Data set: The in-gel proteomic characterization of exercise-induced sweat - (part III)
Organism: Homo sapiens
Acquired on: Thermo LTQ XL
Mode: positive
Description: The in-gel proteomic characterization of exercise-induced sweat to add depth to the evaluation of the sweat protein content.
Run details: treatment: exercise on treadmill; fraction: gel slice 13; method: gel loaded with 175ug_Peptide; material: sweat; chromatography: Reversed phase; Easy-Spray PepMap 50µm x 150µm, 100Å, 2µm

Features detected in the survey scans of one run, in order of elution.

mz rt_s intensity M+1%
961.503 2255 2.9e5 40
1074.587 2255 1.2e5 54
1108.555 2255 9.7e4 52
458.188 2255 8.6e4 20
994.511 2255 8.2e4 52
1209.603 2255 6.6e4 65
465.282 2255 6.5e4 12
1042.009 2255 6.3e4 -
823.447 2255 6.3e4 37
846.476 2255 6.2e4 44
504.321 2255 6.2e4 -
1175.635 2255 6.2e4 52
676.378 2255 4.8e4 -
373.281 2255 4.5e4 30
1142.095 2255 4.2e4 133
937.490 2255 3.8e4 48
761.732 2255 3.4e4 96
437.287 2255 3.4e4 -
589.229 2255 3.3e4 -
732.433 2255 2.9e4 -
795.452 2255 2.6e4 32
617.406 2255 2.6e4 30
605.304 2255 2.5e4 -
1191.594 2255 2.1e4 -
702.313 2255 1.9e4 -
697.012 2274 3.2e4 -
1086.027 2302 3.6e5 118
964.474 2302 2.7e5 43
1207.579 2302 2.6e5 56
1097.520 2302 4.6e4 72
1189.569 2302 4.5e4 77
1094.495 2302 4.4e4 54
477.230 2302 4.3e4 -
488.250 2302 2.1e4 -
575.283 2302 2.1e4 -
802.410 2302 1.7e4 -
390.199 2302 1.5e4 -
907.453 2312 8.4e4 -
389.182 2312 4.7e4 -
1007.462 2312 3.4e4 43
